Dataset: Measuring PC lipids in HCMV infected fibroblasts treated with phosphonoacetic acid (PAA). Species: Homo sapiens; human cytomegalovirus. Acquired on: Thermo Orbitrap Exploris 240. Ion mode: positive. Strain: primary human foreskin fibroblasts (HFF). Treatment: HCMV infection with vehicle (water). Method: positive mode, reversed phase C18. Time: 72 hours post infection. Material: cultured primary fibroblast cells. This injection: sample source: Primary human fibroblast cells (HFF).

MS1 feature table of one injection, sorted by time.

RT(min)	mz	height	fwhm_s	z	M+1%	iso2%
15.71	561.4340	7.6e4	8	-	-	-
15.71	306.2905	6.4e4	6	-	-	-
15.73	251.1641	8.3e4	11	-	-	-
15.74	422.3265	9.5e4	31	-	-	-
15.74	575.1749	8.5e4	20	-	-	-
15.76	590.4776	1.5e5	15	-	-	-
15.76	591.4364	1.1e5	75	-	-	-
15.77	614.4835	8.9e4	13	-	-	-
15.77	556.2550	7.0e4	9	-	-	-
15.77	680.7027	6.6e4	46	-	-	-
15.79	592.4569	7.4e4	13	-	-	-
15.81	438.3790	6.5e4	6	-	-	-
15.82	482.0203	8.1e4	15	-	-	-
15.84	805.5500	1.9e5	9	-	-	-
15.84	624.2360	9.3e4	55	-	-	-
15.84	872.6508	8.2e4	15	-	-	-
15.84	468.3890	8.2e4	18	-	-	-
15.84	624.8470	7.4e4	17	-	-	-
15.86	512.4153	8.7e4	6	-	-	-
15.87	496.4201	9.7e4	8	-	-	-
15.87	507.4233	7.6e4	4	-	-	-
15.89	467.3825	8.9e4	22	-	-	-
15.89	300.0722	7.3e4	35	-	-	-
15.89	431.2374	7.1e4	11	-	-	-
15.89	485.4674	6.9e4	37	-	-	-
15.90	549.2407	1.4e5	36	-	-	-
15.90	510.0520	1.1e5	79	-	-	-
15.90	596.6088	9.5e4	48	-	-	-
15.90	531.4621	8.9e4	65	-	-	-
15.90	906.2591	8.3e4	21	-	-	-
15.90	520.4361	7.3e4	17	-	-	-
15.90	473.4396	7.1e4	14	-	-	-
15.90	545.4393	7.0e4	11	-	-	-
15.90	691.4048	6.9e4	18	-	-	-
15.92	262.1519	6.8e4	9	-	-	-
15.94	369.3517	8.7e4	29	-	-	-
15.97	338.2842	1.3e5	14	-	-	-
15.97	227.2063	6.5e4	10	-	-	-
15.97	733.4523	6.5e4	13	-	-	-
15.98	226.2165	1.8e5	15	-	-	-
